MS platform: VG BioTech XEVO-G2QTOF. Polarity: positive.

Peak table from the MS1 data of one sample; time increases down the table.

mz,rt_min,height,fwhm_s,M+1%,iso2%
603.218,3.91,9.4e2,2,-,-
603.210,3.91,7.3e2,2,-,-
477.198,3.91,1.1e3,1,27,-
627.179,3.91,1.1e3,1,-,-
501.274,3.91,4.6e2,1,-,-
211.132,3.92,1.1e3,3,-,-
617.236,3.92,1.1e3,3,38,-
303.050,3.92,7.4e2,1,-,-
456.201,3.92,5.9e2,1,-,-
500.274,3.92,1.4e3,4,32,-
193.121,3.92,5.4e2,2,-,-
465.105,3.92,4.8e2,2,-,-
951.371,3.92,1.1e3,3,47,-
588.262,3.92,5.2e2,2,-,-
1125.391,3.93,6.0e2,1,-,-
628.178,3.93,4.4e2,2,-,-
316.143,3.93,1.0e3,2,-,-
515.149,3.93,6.3e2,4,-,-
456.188,3.93,5.3e2,1,-,-
483.192,3.93,4.7e2,1,-,-
1125.418,3.93,4.5e2,1,-,-
209.151,3.93,7.2e2,1,25,-
284.123,3.93,4.7e2,1,-,-
521.248,3.93,6.8e2,3,-,-
370.241,3.93,5.5e2,1,-,-
627.171,3.94,1.3e3,3,-,-
617.224,3.94,5.7e2,1,-,-
163.133,3.94,6.0e2,3,-,-
191.143,3.94,1.1e3,3,-,-
158.961,3.94,9.8e2,21,-,-
363.141,3.94,1.1e3,3,-,-
622.255,3.94,5.4e2,1,-,-
209.151,3.95,9.0e2,1,-,-
576.261,3.95,5.4e2,1,-,-
133.101,3.96,6.9e2,3,-,-
834.255,3.96,6.0e2,1,-,-
500.276,3.96,9.3e2,1,-,-
651.222,3.96,8.6e2,1,-,-
576.264,3.96,6.1e2,0,-,-
521.245,3.96,4.8e2,0,-,-
627.183,3.96,4.5e2,1,-,-
477.194,3.96,1.4e3,4,-,-
515.147,3.96,5.6e2,1,-,-
576.274,3.96,5.4e2,3,51,-
622.255,3.97,5.6e2,2,-,-
835.290,3.97,4.5e2,1,-,-
515.125,3.97,4.7e2,2,-,-
459.210,3.97,4.4e2,1,-,-
330.135,3.97,8.9e2,3,-,-
207.138,3.98,1.0e3,3,-,-
633.225,3.98,4.8e2,3,-,-
652.229,3.98,1.1e3,1,-,-
835.275,3.98,7.5e2,2,-,-
252.088,3.98,7.2e2,1,-,-
545.156,3.98,5.9e2,1,-,-
507.211,3.98,4.9e2,1,-,-
177.055,3.98,1.4e3,3,-,-
219.147,3.98,4.7e2,2,-,-
632.216,3.99,6.4e2,3,51,-
207.141,3.99,6.2e2,1,-,-
551.254,3.99,4.8e2,0,-,-
433.111,3.99,8.3e2,2,25,-
582.160,3.99,5.4e2,1,-,-
433.116,4.00,1.0e3,1,-,-
301.106,4.00,5.5e2,1,-,-
507.204,4.00,5.4e2,2,-,-
346.153,4.00,7.5e2,0,-,-
652.223,4.00,8.6e2,2,-,-
836.291,4.00,6.5e2,2,-,-
544.154,4.01,1.4e3,1,-,-
209.153,4.01,1.2e3,4,-,-
252.089,4.01,6.7e2,1,-,-
636.251,4.01,5.4e2,1,-,-
443.139,4.01,4.4e2,2,-,-
951.376,4.01,5.7e2,2,-,-
135.116,4.01,4.7e2,1,-,-
582.149,4.01,7.0e2,1,-,-
836.306,4.01,4.5e2,1,-,-
219.101,4.02,9.7e2,2,-,-
476.186,4.02,4.5e2,1,-,-
661.264,4.02,5.6e2,2,-,-
153.128,4.02,5.0e2,1,-,-
177.056,4.02,6.4e2,2,-,-
286.135,4.02,9.0e2,3,-,-
135.117,4.02,5.9e2,1,-,-
443.132,4.02,5.2e2,1,-,-
371.146,4.03,5.1e2,2,-,-
111.020,4.03,4.9e2,1,-,-
664.212,4.03,4.6e2,0,-,-
779.256,4.03,1.1e3,3,-,-
484.138,4.03,1.0e3,2,32,-
371.208,4.03,5.4e2,2,-,-
734.132,4.03,4.9e2,1,-,-
226.182,4.03,4.7e2,1,-,-
892.361,4.04,1.4e3,2,-,-
448.192,4.04,5.4e2,1,-,-
371.151,4.04,4.6e2,2,-,-
153.127,4.04,4.5e2,4,-,-
371.205,4.04,5.6e2,2,-,-
195.135,4.04,4.5e2,0,-,-
589.303,4.04,1.4e3,3,-,-
648.208,4.04,7.0e2,1,-,-
684.276,4.04,4.5e2,1,-,-
650.234,4.04,8.1e2,1,-,-
147.044,4.05,8.6e2,2,-,-
572.277,4.05,5.1e2,2,-,-
917.152,4.05,4.5e2,1,62,-
733.930,4.05,5.5e2,1,-,-
516.196,4.06,6.9e2,2,-,-
111.019,4.06,5.1e2,1,-,-
147.043,4.06,4.6e2,1,-,-
182.190,4.06,7.8e2,4,-,-
196.143,4.06,4.7e2,1,-,-
177.128,4.06,1.3e3,3,-,-
286.130,4.07,4.7e2,1,-,-
516.176,4.07,4.6e2,1,-,-
630.204,4.07,8.7e2,2,-,-
163.038,4.07,6.9e2,4,-,-
666.231,4.07,9.6e2,1,-,-
779.277,4.07,9.9e2,1,-,-
286.134,4.07,4.5e2,2,-,-
588.259,4.07,7.6e2,1,-,-
181.087,4.07,4.6e2,1,-,-
509.183,4.08,4.4e2,2,-,-
516.186,4.08,7.4e2,4,-,-
285.631,4.08,7.4e2,1,-,-
589.295,4.08,4.5e2,1,-,-
466.106,4.08,1.0e3,2,-,-
779.267,4.08,1.0e3,2,34,-
951.372,4.08,9.5e2,1,-,-
271.632,4.08,8.7e2,2,38,-
285.629,4.08,7.9e2,2,-,-
344.154,4.08,5.0e2,1,-,-
609.273,4.08,4.4e2,2,-,-
588.266,4.09,1.0e3,2,-,-
251.139,4.09,1.3e3,9,23,-
834.278,4.09,7.0e2,1,35,-
1081.456,4.09,4.4e2,1,-,-
478.197,4.09,1.0e3,2,-,-
609.283,4.09,5.4e2,1,-,-
622.262,4.09,4.8e2,3,58,-
514.151,4.09,4.5e2,2,41,-
898.201,4.10,6.6e2,0,-,-
951.383,4.10,5.4e2,1,-,-
448.103,4.10,6.2e2,1,-,-
698.229,4.10,1.1e3,3,-,-
588.273,4.10,7.4e2,1,-,-
288.058,4.11,1.4e3,3,-,-
925.313,4.11,5.3e2,0,-,-
209.154,4.11,1.2e3,5,-,-
133.101,4.11,8.5e2,3,-,-
371.205,4.11,6.8e2,2,20,-
588.258,4.11,5.7e2,1,-,-
448.098,4.11,8.2e2,2,-,-
110.019,4.11,5.1e2,4,-,-
509.179,4.12,5.1e2,2,-,-
465.106,4.12,7.0e2,1,-,-
452.116,4.12,7.5e2,2,-,-
667.232,4.12,7.5e2,1,-,-
268.090,4.12,7.8e2,4,41,-
251.140,4.13,1.4e3,2,-,-
608.289,4.13,5.3e2,1,-,-
447.087,4.13,5.3e2,1,-,-
607.267,4.13,7.2e2,1,-,-
452.124,4.14,5.3e2,1,-,-
191.145,4.14,7.6e2,1,-,-
514.149,4.14,7.5e2,2,-,-
664.208,4.14,5.2e2,3,-,-
177.054,4.14,4.7e2,3,-,-
448.103,4.14,5.9e2,1,-,-
447.092,4.14,5.1e2,2,-,-
478.198,4.14,8.7e2,3,-,-
625.161,4.15,8.7e2,3,-,-
643.169,4.16,1.3e3,3,-,-
191.142,4.16,4.6e2,2,-,-
643.157,4.16,4.5e2,2,-,-
595.179,4.19,7.2e2,3,-,-
401.178,4.19,5.5e2,3,-,-
383.169,4.19,6.2e2,2,-,-
667.224,4.19,7.4e2,5,-,-
668.238,4.19,6.5e2,2,34,-
135.116,4.19,5.3e2,3,-,-
508.210,4.19,1.3e3,1,-,-
315.136,4.19,5.7e2,1,-,-
613.191,4.20,4.7e2,1,-,-
1011.399,4.20,7.3e2,1,-,-
110.020,4.20,4.6e2,1,-,-
544.159,4.20,6.7e2,1,-,-
457.148,4.20,4.6e2,2,-,-
177.055,4.21,1.3e3,3,-,-
668.227,4.21,6.1e2,1,-,-
581.208,4.21,5.6e2,1,-,-
163.040,4.21,4.9e2,2,-,-
219.174,4.22,5.4e2,3,-,-
147.044,4.22,5.0e2,3,-,-
636.262,4.22,4.7e2,1,-,-
527.194,4.23,9.3e2,2,-,-
268.090,4.23,9.2e2,4,-,-
620.254,4.23,1.4e3,3,29,-
435.163,4.23,1.3e3,2,-,-
303.050,4.23,6.2e2,3,-,-
219.175,4.23,4.9e2,4,-,-
414.233,4.24,7.7e2,2,29,-
953.202,4.24,5.0e2,1,-,-
145.049,4.24,4.5e2,1,-,-
581.202,4.24,5.0e2,1,-,-
666.197,4.24,4.5e2,1,-,-
953.408,4.25,1.1e3,3,-,-
414.241,4.25,5.9e2,1,-,-
953.210,4.25,1.2e3,2,-,-
953.804,4.25,5.9e2,1,-,-
705.242,4.25,9.8e2,1,-,-
953.602,4.25,7.1e2,3,-,-
666.213,4.25,5.8e2,1,-,-
552.112,4.25,5.6e2,1,-,-
1191.003,4.25,5.6e2,3,-,-
581.213,4.25,4.4e2,1,-,-
952.807,4.25,7.7e2,2,49,-
652.239,4.25,6.9e2,2,48,-
632.194,4.25,4.7e2,1,-,-
794.842,4.25,4.5e2,1,-,-
652.247,4.25,1.2e3,2,28,-
706.224,4.25,8.8e2,1,-,-
631.192,4.25,7.0e2,2,-,-
953.617,4.25,6.6e2,2,-,-
705.219,4.26,4.6e2,1,-,-
632.224,4.26,5.9e2,1,-,-
1191.252,4.26,4.4e2,1,-,-
705.231,4.26,6.7e2,2,-,-
794.171,4.26,5.9e2,1,87,-
953.009,4.26,1.2e3,3,-,-
631.206,4.26,8.3e2,1,-,-
794.341,4.26,5.5e2,5,81,-
506.199,4.26,6.8e2,1,-,-
952.821,4.26,5.0e2,1,-,-
210.159,4.27,1.1e3,1,-,-
792.336,4.27,7.4e2,2,-,-
210.157,4.27,1.4e3,2,-,-
371.206,4.27,1.2e3,3,-,-
632.215,4.27,6.1e2,1,-,-
654.251,4.27,4.5e2,3,33,-
666.234,4.28,7.6e2,1,-,-
236.141,4.28,5.9e2,1,-,-
520.265,4.28,4.5e2,1,-,-
449.105,4.28,1.4e3,1,-,-
510.198,4.28,6.7e2,1,-,-
151.112,4.28,7.9e2,3,-,-
254.155,4.28,1.2e3,4,-,-
628.179,4.29,1.3e3,3,42,-
493.184,4.29,6.6e2,2,-,-
235.168,4.29,5.7e2,2,-,-
510.187,4.29,5.4e2,2,-,-
411.156,4.29,1.1e3,3,-,-
529.209,4.30,9.9e2,3,-,-
610.167,4.30,1.4e3,2,40,-
236.144,4.30,1.0e3,4,-,-
664.213,4.30,8.7e2,1,36,-
629.176,4.30,5.6e2,2,-,-
493.193,4.30,4.7e2,1,-,-
628.186,4.30,1.4e3,1,-,-
511.206,4.31,5.1e2,1,-,-
836.270,4.31,4.4e2,3,-,-
664.206,4.31,9.6e2,2,-,-
650.231,4.31,1.4e3,1,-,-
177.055,4.31,4.5e2,1,-,-
850.260,4.31,5.3e2,2,-,-
651.226,4.31,4.8e2,1,-,-
735.316,4.32,9.8e2,1,-,-
401.157,4.33,4.7e2,1,-,-
401.162,4.33,5.5e2,1,-,-
141.090,4.33,5.5e2,1,-,-
511.198,4.34,1.0e3,2,-,-
484.199,4.34,6.9e2,1,-,-
254.151,4.34,6.9e2,1,-,-
835.266,4.34,7.3e2,1,-,-
299.112,4.34,6.1e2,2,-,-
409.161,4.34,4.8e2,1,-,-
668.229,4.34,9.0e2,3,-,-
835.293,4.34,1.2e3,1,64,-
565.151,4.34,5.1e2,1,-,-
484.207,4.34,7.4e2,2,-,-
137.096,4.35,4.8e2,4,-,-
565.157,4.35,5.9e2,1,-,-
409.165,4.35,5.4e2,2,-,-
254.155,4.35,4.7e2,1,-,-
251.144,4.35,9.9e2,1,-,-
620.256,4.36,4.4e2,3,-,-
649.226,4.36,5.1e2,1,-,-
509.175,4.37,6.7e2,2,-,-
652.253,4.37,5.2e2,1,-,-
834.267,4.37,1.2e3,1,-,-
287.056,4.37,5.7e2,2,21,-
834.288,4.38,1.2e3,1,-,-
405.132,4.38,5.8e2,1,-,-
201.164,4.38,5.6e2,3,-,-
646.200,4.38,9.0e2,3,-,-
834.275,4.39,9.8e2,1,-,-
850.267,4.39,7.8e2,3,51,-
219.175,4.39,6.4e2,4,-,-
706.226,4.39,5.4e2,1,-,-
314.139,4.39,5.2e2,3,-,-
834.298,4.39,5.2e2,2,-,-
850.292,4.39,6.0e2,1,-,-
706.238,4.40,6.4e2,4,-,-
234.150,4.40,6.5e2,3,-,-
576.268,4.40,6.3e2,3,-,-
636.257,4.40,6.1e2,2,-,-
578.289,4.40,4.5e2,1,-,-
663.284,4.41,5.3e2,2,-,-
576.276,4.41,5.1e2,5,-,-
317.065,4.42,5.4e2,2,-,-
606.254,4.42,8.1e2,1,-,-
595.168,4.42,7.4e2,3,38,-
251.139,4.42,1.1e3,5,15,-
509.170,4.43,4.7e2,2,-,-
416.266,4.43,9.6e2,3,27,-
604.254,4.43,4.6e2,1,-,-
151.112,4.43,4.8e2,2,-,-
371.207,4.44,7.4e2,3,-,-
1020.399,4.44,4.5e2,2,-,-
607.261,4.44,5.6e2,1,-,-
167.106,4.44,5.2e2,2,-,-
652.227,4.44,4.4e2,1,-,-
666.230,4.44,5.3e2,1,-,-
606.253,4.45,1.1e3,1,-,-
1019.392,4.45,4.6e2,1,-,-
167.109,4.45,4.7e2,1,-,-
822.311,4.46,6.4e2,1,70,-
583.225,4.47,5.5e2,2,-,-
822.306,4.47,1.0e3,1,-,-
836.283,4.47,6.7e2,1,-,-
271.059,4.48,9.1e2,1,-,-
588.266,4.48,5.0e2,1,-,-
294.636,4.48,4.4e2,1,-,-
664.196,4.48,8.0e2,1,-,-
251.133,4.48,5.5e2,2,-,-
271.062,4.48,1.4e3,2,-,-
822.320,4.48,7.9e2,1,-,-
705.239,4.48,5.5e2,2,-,-
251.142,4.49,8.6e2,1,-,-
689.238,4.49,5.4e2,2,-,-
665.221,4.49,5.2e2,1,-,-
679.243,4.49,5.2e2,3,-,-
219.174,4.50,4.5e2,4,-,-
638.243,4.50,5.3e2,1,-,-
509.178,4.50,9.2e2,2,-,-
1295.418,4.50,1.0e3,1,-,-
1296.406,4.50,5.0e2,2,68,31
620.249,4.50,4.7e2,2,-,-
793.330,4.51,1.0e3,2,-,-
836.279,4.51,7.9e2,1,-,-
652.222,4.51,7.5e2,2,-,-
633.203,4.51,1.2e3,2,37,-
793.314,4.51,8.5e2,1,-,-
618.236,4.51,1.1e3,1,-,-
665.208,4.51,5.7e2,2,-,-
794.328,4.52,4.6e2,3,63,-
371.207,4.52,1.3e3,2,-,-
225.592,4.52,4.5e2,2,-,-
271.056,4.52,4.5e2,1,-,-
690.226,4.52,1.0e3,2,-,-
618.243,4.52,8.0e2,2,-,-
210.157,4.52,6.9e2,2,-,-
411.170,4.52,7.8e2,3,20,-
672.359,4.52,6.8e2,1,-,-
135.080,4.52,5.8e2,3,-,-
163.148,4.52,4.7e2,2,-,-
149.132,4.53,9.7e2,3,-,-
638.254,4.53,9.6e2,2,-,-
340.201,4.53,4.5e2,1,-,-
618.234,4.53,8.5e2,1,-,-
509.181,4.53,1.1e3,4,-,-
134.104,4.53,9.2e2,3,-,-
449.107,4.53,6.0e2,3,-,-
424.123,4.53,5.1e2,2,-,-
652.208,4.53,4.6e2,2,-,-
794.316,4.53,5.0e2,2,-,-
1021.444,4.53,4.7e2,1,-,-
434.129,4.53,4.4e2,1,-,-
410.164,4.53,1.2e3,2,-,-
434.119,4.53,7.7e2,1,-,-
527.187,4.53,4.9e2,1,35,-
173.132,4.53,8.0e2,2,-,-
595.312,4.53,7.3e2,1,-,-
690.220,4.54,1.3e3,2,23,-
393.190,4.54,5.5e2,1,-,-
219.175,4.54,5.5e2,1,-,-
625.160,4.54,4.9e2,3,-,-
672.206,4.54,9.4e2,2,-,-
211.167,4.54,8.3e2,2,-,-
664.199,4.54,5.8e2,1,-,-
607.262,4.55,1.1e3,4,36,17
672.216,4.55,7.4e2,3,-,-
780.260,4.55,5.7e2,3,46,-
527.195,4.55,5.4e2,2,-,-
465.124,4.55,5.0e2,1,-,-
792.342,4.55,4.5e2,1,-,-
607.271,4.56,7.1e2,1,-,-
340.195,4.56,1.1e3,2,-,-
652.237,4.56,6.0e2,1,-,-
